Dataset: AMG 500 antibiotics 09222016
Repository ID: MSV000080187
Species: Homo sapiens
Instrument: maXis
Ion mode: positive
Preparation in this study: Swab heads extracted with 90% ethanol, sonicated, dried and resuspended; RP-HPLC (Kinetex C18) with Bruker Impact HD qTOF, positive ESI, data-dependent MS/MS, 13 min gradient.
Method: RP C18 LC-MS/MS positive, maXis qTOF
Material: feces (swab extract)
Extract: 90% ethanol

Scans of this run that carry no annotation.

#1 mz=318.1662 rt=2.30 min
Product m/z = 318.167, 316.159, 177.112, 133.087, 89.057, 316.663, 286.871, 95.063, 182.040, 80.053
norm. int. = 100, 26, 13, 12, 11, 11, 10, 9, 9, 9

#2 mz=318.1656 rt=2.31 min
Product m/z = 318.165, 133.085, 177.112, 316.161, 123.081, 147.076, 279.927, 102.067, 269.901, 211.838
norm. int. = 100, 7, 6, 5, 4, 4, 4, 4, 3, 3

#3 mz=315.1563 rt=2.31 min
Product m/z = 315.156, 207.059, 233.073, 251.079, 277.093, 120.086, 89.064, 161.062, 291.142, 149.134
norm. int. = 100, 29, 22, 21, 17, 17, 14, 14, 13, 13

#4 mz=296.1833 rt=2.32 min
Product m/z = 133.087, 89.060, 247.108, 102.069, 177.110, 155.099, 80.052, 211.136, 248.128, 121.059
norm. int. = 100, 64, 45, 41, 33, 30, 21, 20, 18, 18

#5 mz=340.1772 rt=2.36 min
Product m/z = 340.178, 89.059, 338.173, 102.068, 133.084, 338.134, 177.119, 338.340, 90.062, 191.092
norm. int. = 100, 7, 5, 5, 4, 3, 2, 2, 2, 2

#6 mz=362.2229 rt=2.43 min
Product m/z = 89.059, 133.085, 124.080, 177.110, 102.069, 87.045, 80.055, 164.106, 134.087, 146.097
norm. int. = 100, 69, 16, 16, 14, 12, 12, 11, 8, 8

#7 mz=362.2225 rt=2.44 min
Product m/z = 133.085, 89.059, 124.080, 102.067, 177.113, 80.054, 146.094, 175.097, 155.099, 221.135
norm. int. = 100, 83, 31, 26, 25, 15, 14, 10, 10, 9

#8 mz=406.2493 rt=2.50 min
Product m/z = 89.060, 133.085, 177.112, 124.081, 102.067, 80.053, 87.045, 168.107, 146.095, 155.098
norm. int. = 100, 83, 27, 23, 17, 16, 13, 11, 7, 7

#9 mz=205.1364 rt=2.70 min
Product m/z = 87.045, 147.113, 173.038, 183.035, 200.112, 190.088, 178.117, 188.064, 158.849
norm. int. = 100, 18, 14, 12, 12, 12, 10, 9, 5

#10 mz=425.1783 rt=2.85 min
Product m/z = 425.177, 89.060, 365.147, 93.072, 245.162, 146.098, 126.089, 124.080, 387.254, 223.128
norm. int. = 100, 20, 19, 17, 14, 12, 12, 12, 12, 12

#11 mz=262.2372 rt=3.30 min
Product m/z = 262.239, 260.219, 88.078, 116.073, 156.083, 214.211, 122.081, 182.176, 119.010, 85.103
norm. int. = 100, 14, 13, 9, 8, 7, 7, 7, 6, 6

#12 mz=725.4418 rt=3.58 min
Product m/z = 411.251, 413.266, 412.255, 414.269, 415.278
norm. int. = 100, 73, 23, 18, 5

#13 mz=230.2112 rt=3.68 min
Product m/z = 202.218, 230.213, 212.202, 151.143, 109.102, 204.855, 201.772
norm. int. = 100, 98, 22, 8, 7, 6, 5

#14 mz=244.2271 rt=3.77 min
Product m/z = 244.229, 202.215, 184.203, 124.121, 81.068, 123.120, 226.218, 86.052, 197.927, 185.194
norm. int. = 100, 78, 40, 19, 15, 15, 13, 11, 11, 9

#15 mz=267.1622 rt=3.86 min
Product m/z = 98.985, 191.058, 191.179, 83.085, 98.949, 116.993
norm. int. = 100, 11, 10, 5, 5, 4

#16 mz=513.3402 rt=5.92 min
Product m/z = 513.339, 275.111, 311.295, 455.337, 231.086, 133.087, 283.265, 333.284, 456.343, 276.120
norm. int. = 100, 8, 5, 4, 3, 2, 2, 2, 1, 1

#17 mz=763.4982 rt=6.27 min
Product m/z = 763.497, 761.505, 480.282, 87.044, 309.259, 211.150, 703.491, 169.097, 173.133, 131.085
norm. int. = 100, 68, 15, 6, 5, 4, 3, 3, 3, 3

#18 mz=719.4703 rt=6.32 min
Product m/z = 719.469, 717.476, 311.295
norm. int. = 100, 50, 3

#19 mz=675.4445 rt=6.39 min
Product m/z = 675.445, 673.450, 508.506, 117.091, 175.131, 81.071, 95.086, 275.109
norm. int. = 100, 43, 7, 4, 3, 3, 2, 2

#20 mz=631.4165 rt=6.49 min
Product m/z = 631.416, 629.421, 311.300, 175.095, 629.343, 182.079, 200.086, 79.052, 313.276, 310.278
norm. int. = 100, 34, 2, 2, 2, 2, 2, 2, 2, 2

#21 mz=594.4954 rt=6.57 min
Product m/z = 311.294, 594.495, 312.296, 549.440, 133.085
norm. int. = 100, 65, 15, 10, 8

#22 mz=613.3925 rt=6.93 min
Product m/z = 613.392, 541.371, 542.376, 311.293, 543.372, 373.375, 163.152, 275.107, 371.368, 610.423
norm. int. = 100, 17, 5, 2, 2, 2, 1, 1, 1, 1

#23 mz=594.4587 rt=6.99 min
Product m/z = 311.295, 312.297, 594.455
norm. int. = 100, 24, 11

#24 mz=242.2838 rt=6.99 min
Product m/z = 242.281, 97.046
norm. int. = 100, 19

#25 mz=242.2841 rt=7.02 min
Product m/z = 85.101, 111.115, 107.225
norm. int. = 100, 46, 13

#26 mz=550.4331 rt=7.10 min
Product m/z = 311.295, 312.297, 550.438
norm. int. = 100, 22, 5

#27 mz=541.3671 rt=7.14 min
Product m/z = 541.372, 142.025, 398.391, 397.382, 95.084, 311.295, 149.134, 135.114, 109.099, 276.272
norm. int. = 100, 31, 7, 5, 4, 4, 4, 3, 3, 2

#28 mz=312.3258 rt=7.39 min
Product m/z = 312.328, 102.093, 171.116, 83.082, 219.212, 95.090, 201.170, 257.231, 161.128, 88.076
norm. int. = 100, 9, 6, 6, 5, 5, 5, 5, 5, 4

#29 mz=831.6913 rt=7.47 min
Product m/z = 283.262, 311.294, 312.297, 284.264
norm. int. = 100, 93, 18, 17

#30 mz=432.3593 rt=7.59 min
Product m/z = 98.984, 191.108, 116.994, 151.074, 164.083, 189.092, 432.357, 430.377, 152.085
norm. int. = 100, 38, 11, 9, 9, 7, 7, 6, 5

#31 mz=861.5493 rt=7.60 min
Product m/z = 163.112, 527.304, 471.238, 415.174, 219.175, 637.304, 581.234, 528.301, 472.237, 164.115
norm. int. = 100, 51, 48, 36, 25, 23, 20, 17, 15, 13

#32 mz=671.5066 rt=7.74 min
Product m/z = 671.507, 283.264, 357.278, 669.496, 299.264, 368.360, 311.298, 255.232, 117.093, 284.272
norm. int. = 100, 16, 8, 4, 2, 2, 2, 1, 1, 1

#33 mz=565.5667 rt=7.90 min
Product m/z = 565.571, 310.312, 282.280, 327.338, 299.305, 309.323, 283.287, 281.295, 311.312, 368.359
norm. int. = 100, 99, 90, 36, 32, 32, 16, 14, 10, 6

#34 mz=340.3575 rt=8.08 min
Product m/z = 340.359, 338.339, 151.153, 121.104, 88.074, 102.092, 135.116, 125.102, 142.122, 145.099
norm. int. = 100, 16, 10, 9, 8, 8, 8, 7, 6, 6

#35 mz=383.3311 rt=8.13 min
Product m/z = 383.327, 109.064, 97.064, 340.353, 341.362, 157.103, 321.312, 131.084, 229.194, 204.148
norm. int. = 100, 28, 16, 12, 10, 9, 9, 8, 8, 7

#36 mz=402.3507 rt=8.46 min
Product m/z = 402.348, 137.059, 177.090, 138.069, 136.051, 243.123, 149.100, 121.061, 163.076, 165.071
norm. int. = 100, 95, 23, 16, 15, 11, 10, 9, 8, 8

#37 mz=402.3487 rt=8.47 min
Product m/z = 402.349, 137.061, 177.091, 138.064, 136.051, 163.069, 400.348, 83.087, 123.120, 175.118
norm. int. = 100, 25, 16, 16, 10, 4, 3, 3, 3, 3

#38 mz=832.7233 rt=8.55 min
Product m/z = 832.722, 311.294, 283.263, 309.280, 199.133, 399.369, 830.715, 197.114, 312.288, 227.158
norm. int. = 100, 40, 26, 20, 11, 7, 6, 5, 5, 4

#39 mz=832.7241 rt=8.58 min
Product m/z = 832.723, 283.263, 311.296, 309.279, 312.299, 830.708, 828.633, 97.104, 325.317, 677.470
norm. int. = 100, 19, 17, 9, 3, 3, 3, 2, 2, 2

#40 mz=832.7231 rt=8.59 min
Product m/z = 832.722, 311.295, 283.260, 309.284, 312.300, 830.691, 199.132, 828.631, 284.261, 313.297
norm. int. = 100, 30, 15, 6, 3, 3, 3, 3, 2, 2

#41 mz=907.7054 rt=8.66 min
Product m/z = 255.232, 283.262, 311.295, 256.235, 227.200, 284.266
norm. int. = 100, 81, 20, 18, 17, 15

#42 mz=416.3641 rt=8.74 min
Product m/z = 151.075, 416.365, 191.105, 177.091, 123.080, 150.067, 152.079, 122.073
norm. int. = 100, 73, 9, 8, 7, 7, 5, 5

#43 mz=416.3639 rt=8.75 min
Product m/z = 151.075, 416.364, 150.067, 191.106, 177.091, 152.082, 123.081, 205.122, 135.081
norm. int. = 100, 97, 15, 14, 12, 10, 9, 5, 4

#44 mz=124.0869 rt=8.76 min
Product m/z = 124.087, 123.089, 124.046
norm. int. = 100, 31, 14

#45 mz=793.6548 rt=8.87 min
Product m/z = 793.655, 283.264, 311.296, 312.302, 255.231, 591.422, 215.166, 791.558, 117.089, 789.685
norm. int. = 100, 6, 3, 2, 2, 1, 1, 1, 1, 1

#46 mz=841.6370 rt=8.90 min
Product m/z = 841.637, 255.232, 284.267, 283.263, 837.688, 256.235, 311.293, 297.276, 838.687, 585.393
norm. int. = 100, 5, 3, 3, 3, 2, 2, 2, 2, 1

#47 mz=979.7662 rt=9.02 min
Product m/z = 283.263, 284.266, 255.231, 311.294
norm. int. = 100, 21, 16, 14

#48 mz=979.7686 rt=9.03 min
Product m/z = 283.263, 311.294, 255.232, 284.266
norm. int. = 100, 19, 18, 16

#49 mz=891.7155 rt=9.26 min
Product m/z = 283.263, 255.232, 311.294, 284.267
norm. int. = 100, 17, 16, 16

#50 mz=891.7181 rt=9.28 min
Product m/z = 283.264, 255.232, 311.295, 284.267, 312.301
norm. int. = 100, 21, 21, 16, 5

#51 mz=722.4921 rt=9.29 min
Product m/z = 663.457, 495.269, 439.203, 664.457, 607.390, 327.077, 551.326, 496.266, 383.142, 552.348
norm. int. = 100, 57, 37, 36, 25, 22, 19, 16, 13, 10

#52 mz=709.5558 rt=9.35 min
Product m/z = 709.556, 173.125, 256.231, 251.041, 414.303, 163.148, 279.284, 680.086, 292.235, 87.044
norm. int. = 100, 1, 1, 1, 1, 1, 1, 1, 1, 1

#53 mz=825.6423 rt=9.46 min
Product m/z = 825.642, 284.266, 283.258, 312.294, 283.302, 821.696, 823.654, 264.269, 217.092, 285.274
norm. int. = 100, 5, 3, 1, 1, 1, 1, 1, 1, 1

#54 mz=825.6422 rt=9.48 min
Product m/z = 825.642, 283.262, 284.267, 821.684, 822.686, 311.292, 569.413, 822.632
norm. int. = 100, 4, 2, 2, 1, 1, 1, 1

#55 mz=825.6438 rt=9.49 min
Product m/z = 825.641, 283.265, 284.266, 821.694, 822.690, 569.405, 312.301, 597.431
norm. int. = 100, 2, 2, 2, 1, 1, 1, 1

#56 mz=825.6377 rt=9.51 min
Product m/z = 825.641, 283.263, 311.298, 821.690, 255.234, 822.702, 284.254, 487.692, 309.285
norm. int. = 100, 4, 1, 1, 1, 1, 1, 1, 1

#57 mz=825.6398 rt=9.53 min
Product m/z = 825.642, 821.682, 255.228, 283.258, 284.268, 822.692, 313.155, 569.393, 795.877, 748.108
norm. int. = 100, 1, 1, 1, 1, 1, 1, 1, 1, 1

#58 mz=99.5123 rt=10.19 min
Product m/z = 97.011, 90.946, 93.952, 92.945, 88.001
norm. int. = 100, 26, 25, 23, 13

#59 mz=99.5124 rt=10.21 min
Product m/z = 97.010, 88.004, 98.008
norm. int. = 100, 18, 7

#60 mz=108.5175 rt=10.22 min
Product m/z = 106.016, 98.013, 88.004, 97.010, 88.107, 84.002, 87.006, 96.014, 107.012, 98.948
norm. int. = 100, 60, 32, 26, 23, 21, 18, 16, 15, 11

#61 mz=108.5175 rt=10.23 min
Product m/z = 97.010, 96.011, 87.004, 107.014, 88.049, 106.017, 95.013, 98.012, 88.953, 105.016
norm. int. = 100, 99, 42, 31, 23, 22, 19, 16, 14, 14

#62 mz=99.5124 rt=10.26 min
Product m/z = 96.009, 97.009, 87.004, 88.004, 98.005, 90.950, 96.982
norm. int. = 100, 98, 79, 8, 8, 5, 4

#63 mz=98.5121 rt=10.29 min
Product m/z = 96.009, 87.004, 95.013, 86.006, 90.948, 78.985, 97.008, 77.987, 83.999, 88.004
norm. int. = 100, 41, 31, 19, 15, 13, 11, 10, 10, 8

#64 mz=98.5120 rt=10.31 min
Product m/z = 96.010, 87.005, 86.008, 95.013
norm. int. = 100, 96, 27, 10

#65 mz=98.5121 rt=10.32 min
Product m/z = 87.003, 96.008, 77.002, 97.003, 88.949
norm. int. = 100, 42, 13, 13, 10

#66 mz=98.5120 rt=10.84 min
Product m/z = 96.010, 87.004, 96.129, 95.012, 86.006, 87.026, 90.948, 96.099
norm. int. = 100, 57, 18, 14, 14, 12, 9, 5

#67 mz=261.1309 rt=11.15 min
Product m/z = 261.130, 247.929, 223.931, 232.038, 180.884, 219.945, 259.155
norm. int. = 100, 17, 16, 12, 8, 8, 4

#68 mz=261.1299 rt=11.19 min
Product m/z = 261.132, 237.953, 168.923, 145.894
norm. int. = 100, 10, 8, 7

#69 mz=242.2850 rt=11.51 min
Product m/z = 242.285, 223.170
norm. int. = 100, 12

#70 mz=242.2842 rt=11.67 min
Product m/z = 242.285, 85.103, 164.144, 226.893
norm. int. = 100, 20, 6, 4

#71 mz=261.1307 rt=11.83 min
Product m/z = 261.133, 236.876, 258.742
norm. int. = 100, 13, 5

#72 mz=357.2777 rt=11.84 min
Product m/z = 355.281, 357.283, 355.241, 177.168, 109.103, 93.071, 215.181, 247.176, 339.277, 199.137
norm. int. = 100, 57, 37, 17, 15, 13, 12, 12, 12, 12

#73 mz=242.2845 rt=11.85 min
Product m/z = 242.287, 85.103, 79.054, 171.124, 201.203
norm. int. = 100, 15, 13, 13, 4

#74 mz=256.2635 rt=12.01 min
Product m/z = 256.265, 111.117, 195.120, 116.110, 82.065, 143.103, 214.216, 219.210
norm. int. = 100, 11, 9, 9, 8, 7, 7, 6

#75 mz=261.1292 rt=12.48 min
Product m/z = 261.132, 234.905, 229.139, 249.913, 236.874, 226.896
norm. int. = 100, 8, 8, 6, 5, 4

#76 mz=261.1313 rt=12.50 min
Product m/z = 261.131, 259.115, 204.180, 249.911, 208.886, 190.869, 192.865
norm. int. = 100, 12, 9, 9, 9, 8, 6

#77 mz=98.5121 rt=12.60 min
Product m/z = 96.008, 87.004, 86.008, 90.946
norm. int. = 100, 23, 10, 9

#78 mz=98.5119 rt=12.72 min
Product m/z = 96.010, 87.004, 97.008, 87.998, 86.003, 75.945
norm. int. = 100, 64, 15, 11, 9, 8

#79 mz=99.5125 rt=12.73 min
Product m/z = 87.005, 96.010, 97.010, 88.005, 78.999, 92.947, 90.948, 95.075, 98.007, 89.000
norm. int. = 100, 83, 79, 18, 10, 6, 6, 6, 5, 4

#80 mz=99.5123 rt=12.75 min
Product m/z = 97.010, 96.009, 87.005, 88.005, 98.010, 92.952, 78.001, 97.996
norm. int. = 100, 87, 76, 23, 8, 7, 5, 4

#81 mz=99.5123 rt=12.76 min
Product m/z = 97.009, 96.008, 87.004, 88.005, 98.005, 97.066, 78.999, 78.001, 92.945, 74.939
norm. int. = 100, 100, 56, 30, 15, 10, 9, 7, 5, 5
